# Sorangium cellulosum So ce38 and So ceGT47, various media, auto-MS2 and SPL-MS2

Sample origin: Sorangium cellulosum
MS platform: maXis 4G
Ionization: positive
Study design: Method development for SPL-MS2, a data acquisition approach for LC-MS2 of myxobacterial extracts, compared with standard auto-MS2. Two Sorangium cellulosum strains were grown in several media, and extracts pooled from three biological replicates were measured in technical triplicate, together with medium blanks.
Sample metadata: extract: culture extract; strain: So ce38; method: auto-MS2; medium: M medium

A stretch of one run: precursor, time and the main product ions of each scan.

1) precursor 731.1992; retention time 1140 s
peaks <- data.frame(MZ = c(286.2723, 287.2730, 304.2993, 305.3022, 310.2719, 362.3043, 363.3087, 364.3203, 365.3251, 552.5134, 554.5204, 559.5054, 570.5217, 571.5300, 572.5386, 573.5416, 574.5446, 587.5371, 588.5339, 589.5348, 590.5479, 591.5506, 592.5582, 622.5145, 670.5109, 674.5488, 713.5555, 714.5580),
  relInt = c(4, 15, 45, 13, 4, 14, 4, 23, 7, 9, 4, 6, 23, 7, 50, 18, 9, 4, 48, 24, 100, 52, 11, 10, 4, 5, 6, 4))

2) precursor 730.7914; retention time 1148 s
peaks <- data.frame(MZ = c(266.2468, 287.2722, 288.2752, 292.2651, 304.2994, 305.3031, 308.7411, 309.2804, 362.3031, 364.3193, 365.3242, 383.2569, 552.5116, 559.5067, 560.5139, 570.5244, 571.5276, 572.5383, 573.5402, 587.5354, 588.5360, 589.5360, 590.5481, 591.5529, 592.5563, 668.4995, 711.5472, 713.5605),
  relInt = c(6, 11, 7, 5, 40, 13, 4, 5, 15, 28, 5, 5, 7, 9, 4, 21, 9, 40, 23, 15, 52, 24, 100, 35, 8, 5, 6, 6))

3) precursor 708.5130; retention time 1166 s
peaks <- data.frame(MZ = c(439.2027, 440.2029, 495.2650, 496.2651, 497.2647, 551.3267, 552.3281, 553.3318, 570.4906, 607.3882, 608.3934, 609.3936, 663.4506, 664.4548, 665.4598, 666.4845),
  relInt = c(6, 8, 47, 14, 5, 89, 27, 6, 6, 100, 36, 6, 89, 38, 11, 5))

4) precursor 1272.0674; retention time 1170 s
peaks <- data.frame(MZ = c(269.2819, 285.2783, 495.5110, 593.4888, 594.4908, 636.5311, 637.5341, 638.5364, 663.4468, 664.4568),
  relInt = c(5, 3, 2, 30, 10, 100, 34, 11, 4, 2))

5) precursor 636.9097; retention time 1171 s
peaks <- data.frame(MZ = c(173.0211, 180.0417, 211.2419, 212.2457, 241.2528, 267.2676, 269.2835, 270.2866, 271.2899, 285.2783, 286.2829, 299.2959, 365.2437, 383.2555, 384.2569, 495.5134, 496.5150, 593.4886, 594.4921, 595.4974, 596.4906),
  relInt = c(2, 2, 8, 3, 7, 3, 100, 21, 4, 29, 5, 2, 14, 18, 5, 6, 3, 62, 20, 5, 3))

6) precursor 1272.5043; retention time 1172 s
peaks <- data.frame(MZ = c(269.2832, 383.2548, 593.4877, 594.4928, 595.4946, 636.5314, 637.5342, 638.5370),
  relInt = c(8, 3, 25, 12, 3, 100, 47, 11))

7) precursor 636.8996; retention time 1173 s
peaks <- data.frame(MZ = c(173.0205, 180.0416, 211.2415, 227.2353, 241.2533, 269.2835, 270.2866, 271.2903, 285.2776, 286.2803, 365.2458, 366.2477, 383.2534, 384.2566, 495.5101, 496.5170, 593.4893, 594.4918, 595.4928, 622.5178),
  relInt = c(4, 4, 9, 5, 3, 100, 24, 3, 29, 6, 9, 2, 25, 6, 12, 4, 72, 19, 5, 3))

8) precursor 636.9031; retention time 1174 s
peaks <- data.frame(MZ = c(169.1963, 173.0181, 180.0425, 211.2411, 227.2376, 241.2513, 242.2545, 269.2838, 270.2868, 271.2885, 285.2781, 286.2803, 287.2925, 299.2925, 365.2451, 366.2458, 383.2554, 384.2574, 495.5087, 496.5169, 593.4886, 594.4915, 595.4944),
  relInt = c(2, 2, 2, 7, 3, 6, 4, 100, 29, 3, 27, 7, 2, 3, 7, 3, 24, 6, 13, 4, 69, 26, 4))

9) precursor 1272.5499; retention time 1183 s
peaks <- data.frame(MZ = c(269.2833, 593.4893, 594.4941, 636.5316, 637.5352, 638.5361, 639.5403),
  relInt = c(4, 23, 10, 100, 36, 9, 2))

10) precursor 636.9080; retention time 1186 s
peaks <- data.frame(MZ = c(155.1791, 173.0221, 180.0424, 211.2413, 212.2453, 241.2502, 249.2554, 267.2701, 269.2837, 270.2869, 285.2772, 286.2817, 299.2901, 365.2442, 383.2551, 384.2573, 495.5116, 496.5148, 593.4883, 594.4928, 595.4952, 622.5146),
  relInt = c(3, 3, 3, 13, 3, 7, 3, 4, 100, 13, 34, 4, 3, 9, 23, 7, 7, 6, 63, 35, 7, 2))

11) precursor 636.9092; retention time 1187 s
peaks <- data.frame(MZ = c(173.0214, 180.0418, 211.2424, 227.2338, 241.2517, 267.2704, 269.2838, 270.2866, 271.2919, 285.2779, 286.2834, 365.2447, 366.2505, 383.2542, 384.2574, 385.2613, 495.5117, 496.5148, 593.4883, 594.4927, 595.4932),
  relInt = c(3, 3, 6, 3, 8, 3, 100, 29, 4, 31, 6, 9, 3, 19, 5, 3, 13, 3, 64, 28, 10))

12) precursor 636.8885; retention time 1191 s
peaks <- data.frame(MZ = c(155.0101, 211.2415, 241.2522, 242.2538, 267.2685, 269.2833, 270.2866, 285.2784, 286.2824, 287.2921, 311.2957, 365.2446, 366.2526, 383.2547, 384.2610, 495.5124, 496.5178, 593.4877, 594.4912, 595.4965, 622.5065),
  relInt = c(2, 11, 5, 2, 3, 100, 13, 38, 8, 2, 2, 8, 3, 19, 5, 5, 3, 60, 21, 3, 2))

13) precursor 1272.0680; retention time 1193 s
peaks <- data.frame(MZ = c(269.2849, 285.2773, 531.4749, 593.4884, 594.4937, 595.5006, 636.5310, 637.5348, 638.5363, 658.5222),
  relInt = c(7, 4, 3, 31, 11, 3, 100, 38, 8, 3))

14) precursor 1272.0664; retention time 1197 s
peaks <- data.frame(MZ = c(269.2833, 495.5121, 593.4885, 594.4930, 595.4918, 636.5311, 637.5342, 638.5361, 660.5202, 1116.8007, 1272.0663),
  relInt = c(4, 2, 23, 9, 2, 100, 33, 9, 2, 2, 3))

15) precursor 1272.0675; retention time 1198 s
peaks <- data.frame(MZ = c(269.2831, 285.2783, 593.4878, 594.4901, 595.4952, 636.5312, 637.5347, 638.5396, 639.5383, 658.5117, 793.3911, 841.7780, 884.4594, 1272.0619),
  relInt = c(6, 3, 21, 10, 3, 100, 43, 8, 3, 3, 2, 2, 2, 5))

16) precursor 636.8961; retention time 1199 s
peaks <- data.frame(MZ = c(173.0212, 211.2433, 241.2520, 267.2667, 269.2838, 270.2866, 285.2780, 286.2845, 287.2908, 365.2445, 383.2545, 384.2579, 408.2830, 493.4608, 495.5103, 496.5163, 593.4885, 594.4906, 595.4938, 596.4926),
  relInt = c(5, 6, 4, 3, 100, 20, 32, 4, 4, 8, 19, 9, 3, 3, 10, 4, 60, 28, 5, 3))

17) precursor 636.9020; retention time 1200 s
peaks <- data.frame(MZ = c(173.0219, 180.0411, 211.2422, 227.2356, 241.2524, 267.2690, 269.2837, 270.2864, 285.2788, 286.2817, 365.2461, 383.2537, 384.2590, 493.4573, 495.5101, 496.5139, 593.4887, 594.4920, 595.4971, 622.5074),
  relInt = c(4, 4, 6, 3, 10, 5, 100, 19, 25, 7, 11, 28, 6, 5, 7, 6, 66, 37, 7, 3))

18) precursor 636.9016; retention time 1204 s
peaks <- data.frame(MZ = c(173.0237, 180.0417, 211.2419, 227.2356, 241.2535, 267.2707, 269.2839, 270.2870, 285.2780, 286.2798, 287.2946, 299.2948, 365.2432, 366.2485, 383.2544, 384.2561, 493.4606, 495.5136, 496.5208, 497.5166, 593.4894, 594.4904, 595.4935),
  relInt = c(3, 3, 13, 3, 4, 4, 100, 17, 35, 6, 3, 4, 10, 4, 19, 3, 5, 9, 3, 3, 59, 20, 5))

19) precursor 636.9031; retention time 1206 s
peaks <- data.frame(MZ = c(155.1848, 173.0215, 180.0413, 211.2421, 241.2541, 242.2564, 267.2666, 269.2836, 270.2866, 271.2912, 285.2792, 286.2831, 365.2452, 383.2537, 493.4599, 495.5150, 496.5144, 593.4882, 594.4918, 595.4949, 596.4962),
  relInt = c(4, 5, 3, 10, 6, 3, 4, 100, 18, 3, 34, 7, 15, 29, 5, 10, 6, 82, 34, 5, 3))

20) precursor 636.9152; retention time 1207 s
peaks <- data.frame(MZ = c(155.0104, 180.0421, 211.2428, 227.2360, 241.2525, 267.2716, 269.2838, 270.2869, 271.2914, 285.2788, 286.2827, 365.2458, 383.2555, 384.2570, 408.2902, 493.4610, 494.4662, 495.5132, 496.5154, 593.4894, 594.4929, 595.4951, 622.5212),
  relInt = c(3, 3, 12, 5, 7, 3, 100, 21, 5, 35, 7, 8, 24, 5, 3, 4, 5, 13, 6, 64, 25, 7, 4))

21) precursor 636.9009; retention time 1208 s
peaks <- data.frame(MZ = c(173.0205, 180.0423, 211.2418, 241.2522, 267.2681, 269.2836, 270.2858, 271.2900, 285.2784, 286.2823, 365.2437, 383.2548, 384.2590, 493.4606, 494.4629, 495.5136, 496.5157, 593.4893, 594.4932, 595.4973),
  relInt = c(5, 3, 10, 7, 7, 100, 20, 7, 32, 12, 12, 26, 8, 8, 4, 11, 7, 66, 22, 6))

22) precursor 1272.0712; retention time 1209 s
peaks <- data.frame(MZ = c(269.2855, 270.2869, 285.2823, 383.2553, 593.4880, 594.4903, 595.4982, 636.5306, 637.5353, 638.5388),
  relInt = c(8, 2, 2, 3, 26, 12, 3, 100, 42, 12))

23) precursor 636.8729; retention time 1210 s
peaks <- data.frame(MZ = c(180.0425, 211.2417, 227.2344, 241.2484, 268.2673, 269.2837, 270.2874, 285.2783, 286.2807, 299.2930, 365.2433, 383.2547, 384.2592, 493.4590, 494.4668, 495.5121, 496.5130, 593.4899, 594.4935, 595.4941),
  relInt = c(5, 7, 4, 3, 3, 100, 21, 31, 6, 4, 14, 19, 6, 5, 5, 9, 4, 68, 22, 5))

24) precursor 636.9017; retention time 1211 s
peaks <- data.frame(MZ = c(155.1809, 173.0210, 180.0418, 211.2423, 227.2364, 241.2543, 267.2687, 269.2836, 270.2867, 285.2787, 286.2822, 365.2457, 383.2550, 384.2547, 493.4553, 494.4715, 495.5129, 496.5123, 593.4892, 594.4921, 595.4980),
  relInt = c(4, 3, 5, 15, 4, 10, 5, 100, 15, 34, 4, 9, 21, 6, 7, 5, 9, 6, 64, 21, 6))

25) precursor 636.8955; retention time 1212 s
peaks <- data.frame(MZ = c(173.0212, 180.0419, 211.2433, 227.2349, 241.2523, 269.2834, 270.2879, 271.2916, 285.2772, 286.2805, 365.2453, 383.2551, 384.2593, 493.4597, 495.5175, 593.4884, 594.4913, 595.4933),
  relInt = c(4, 4, 9, 4, 10, 100, 20, 6, 25, 7, 9, 25, 4, 5, 5, 63, 27, 4))

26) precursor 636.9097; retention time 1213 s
peaks <- data.frame(MZ = c(180.0409, 211.2424, 241.2517, 267.2684, 269.2836, 270.2870, 285.2776, 286.2812, 365.2456, 366.2432, 383.2556, 384.2610, 493.4548, 495.5089, 496.5117, 593.4877, 594.4926, 595.4952),
  relInt = c(4, 6, 6, 3, 100, 21, 23, 5, 9, 3, 24, 4, 4, 5, 5, 55, 20, 5))

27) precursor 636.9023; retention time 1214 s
peaks <- data.frame(MZ = c(211.2427, 241.2533, 269.2837, 270.2868, 285.2782, 286.2824, 287.2901, 365.2423, 383.2550, 384.2576, 493.4631, 494.4649, 495.5127, 496.5131, 593.4872, 594.4925, 595.4930),
  relInt = c(6, 4, 100, 25, 32, 8, 4, 9, 25, 7, 5, 4, 13, 6, 62, 21, 6))

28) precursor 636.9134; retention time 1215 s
peaks <- data.frame(MZ = c(180.0408, 211.2421, 227.2386, 241.2531, 267.2655, 269.2831, 270.2879, 285.2782, 286.2821, 365.2450, 383.2537, 384.2592, 493.4561, 495.5119, 496.5179, 593.4877, 594.4919, 595.4926),
  relInt = c(4, 6, 5, 6, 6, 100, 20, 36, 5, 10, 23, 7, 5, 10, 6, 62, 23, 8))

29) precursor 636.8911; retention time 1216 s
peaks <- data.frame(MZ = c(211.2425, 212.2424, 241.2526, 267.2679, 269.2833, 270.2865, 285.2788, 286.2812, 299.2933, 365.2444, 383.2544, 384.2599, 493.4566, 495.5123, 496.5136, 593.4888, 594.4908, 595.4968),
  relInt = c(7, 3, 5, 3, 100, 18, 29, 6, 4, 10, 21, 5, 5, 8, 3, 71, 32, 5))

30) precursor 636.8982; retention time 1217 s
peaks <- data.frame(MZ = c(211.2425, 212.2433, 227.2399, 241.2522, 267.2668, 269.2838, 270.2874, 285.2780, 286.2819, 365.2459, 383.2555, 493.4594, 495.5148, 496.5155, 593.4885, 594.4910, 595.4984),
  relInt = c(7, 4, 4, 8, 6, 100, 27, 31, 9, 9, 23, 7, 8, 5, 61, 21, 5))
